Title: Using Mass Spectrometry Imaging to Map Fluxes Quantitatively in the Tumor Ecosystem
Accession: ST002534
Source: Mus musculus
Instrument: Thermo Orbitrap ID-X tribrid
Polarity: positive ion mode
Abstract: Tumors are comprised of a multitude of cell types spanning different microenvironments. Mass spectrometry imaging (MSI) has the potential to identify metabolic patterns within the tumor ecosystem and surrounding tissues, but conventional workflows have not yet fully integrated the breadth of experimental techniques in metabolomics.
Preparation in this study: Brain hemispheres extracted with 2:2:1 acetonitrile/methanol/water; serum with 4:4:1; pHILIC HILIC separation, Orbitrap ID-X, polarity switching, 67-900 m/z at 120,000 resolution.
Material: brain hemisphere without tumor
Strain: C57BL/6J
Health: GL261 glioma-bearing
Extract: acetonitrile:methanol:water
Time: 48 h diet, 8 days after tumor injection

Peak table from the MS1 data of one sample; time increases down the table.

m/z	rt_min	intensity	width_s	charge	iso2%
163.133	12.73	5.4e3	31	-	-
86.060	12.73	5.2e3	10	-	-
100.024	12.73	4.3e3	20	-	-
236.909	12.73	4.3e3	39	-	-
93.040	12.73	4.2e3	20	-	-
130.086	12.73	3.8e3	24	-	-
129.066	12.73	3.0e3	16	-	-
128.082	12.73	2.9e3	106	-	-
235.966	12.76	1.5e4	72	-	-
145.985	12.76	7.2e3	10	-	-
95.060	12.76	5.3e3	18	-	-
99.055	12.76	4.9e3	14	-	-
173.081	12.76	4.6e3	18	-	-
110.060	12.76	4.2e3	35	-	-
105.954	12.76	4.1e3	39	-	-
96.044	12.76	3.9e3	26	-	-
130.050	12.76	3.5e3	18	-	-
173.477	12.79	1.2e4	37	-	-
80.049	12.79	1.1e4	14	-	-
89.060	12.79	6.2e3	22	-	-
126.055	12.79	5.0e3	21	-	-
86.096	12.79	4.5e3	23	-	-
154.123	12.79	4.2e3	53	-	-
91.054	12.79	3.9e3	43	-	-
152.057	12.79	3.5e3	29	-	-
195.088	12.79	3.4e3	53	-	-
149.023	12.79	2.7e3	57	-	-
200.128	12.79	2.6e3	55	-	-
365.207	12.79	2.5e3	61	-	-
105.045	12.82	6.3e3	22	-	-
123.040	12.82	5.1e3	29	-	-
794.755	12.82	4.4e3	14	-	-
160.076	12.82	4.3e3	10	-	-
184.073	12.82	3.5e3	23	-	-
166.086	12.82	3.3e3	20	-	-
124.039	12.82	3.1e3	86	-	-
134.012	12.82	2.8e3	31	-	-
123.055	12.86	5.5e4	167	-	-
596.809	12.86	1.4e4	113	-	-
236.950	12.86	1.2e4	74	-	-
396.887	12.86	1.0e4	219	-	-
103.075	12.86	7.1e3	25	-	-
86.060	12.86	6.0e3	8	-	-
393.920	12.86	5.9e3	76	-	-
83.060	12.86	5.9e3	16	-	-
130.967	12.86	5.6e3	26	-	-
279.960	12.86	4.8e3	65	-	-
206.154	12.86	4.8e3	27	-	-
118.086	12.86	4.5e3	37	-	-
139.018	12.86	4.3e3	25	-	-
104.107	12.86	4.3e3	43	-	-
84.044	12.86	4.0e3	23	-	-
194.117	12.86	3.5e3	96	-	-
118.065	12.86	3.4e3	29	-	-
132.065	12.86	3.2e3	117	-	-
154.061	12.86	2.9e3	147	-	-
136.076	12.86	2.9e3	37	-	-
237.911	12.86	2.7e3	29	-	-
374.917	12.89	7.5e4	289	-	-
376.893	12.89	1.4e4	104	-	-
128.953	12.89	1.2e4	20	-	-
112.051	12.89	1.1e4	29	-	-
177.975	12.89	9.4e3	18	-	-
88.076	12.89	9.0e3	23	-	-
141.051	12.89	8.0e3	14	-	-
103.956	12.89	7.8e3	10	-	-
99.055	12.89	6.1e3	10	-	-
574.839	12.89	5.8e3	39	-	-
656.775	12.89	4.3e3	29	-	-
159.113	12.89	3.9e3	35	-	-
171.149	12.89	3.7e3	35	-	-
355.954	12.89	3.2e3	33	-	-
126.091	12.89	2.8e3	25	-	-
476.852	12.89	2.6e3	53	-	-
572.863	12.92	2.8e4	100	-	-
276.930	12.92	2.4e4	207	-	-
748.827	12.92	9.5e3	71	-	-
420.857	12.92	7.3e3	23	-	-
412.873	12.92	5.3e3	43	-	-
498.822	12.92	4.8e3	14	-	-
596.821	12.92	4.1e3	16	-	-
179.061	12.92	3.5e3	57	-	-
125.107	12.92	3.3e3	71	-	-
436.869	12.92	2.8e3	12	-	-
74.096	12.95	7.3e4	45	-	-
396.899	12.95	6.4e4	23	-	-
438.855	12.95	2.4e4	22	-	-
594.845	12.95	1.9e4	14	-	-
130.159	12.95	1.4e4	37	-	-
220.932	12.95	1.4e4	10	-	-
298.912	12.95	1.2e4	18	-	-
398.875	12.95	1.0e4	45	-	-
460.837	12.95	9.0e3	14	-	-
130.966	12.95	7.2e3	8	-	-
139.123	12.95	7.1e3	20	-	-
158.154	12.95	7.1e3	12	-	-
618.790	12.95	6.4e3	12	-	-
86.060	12.95	6.0e3	19	-	-
123.080	12.95	5.9e3	29	-	-
770.809	12.95	5.8e3	12	-	-
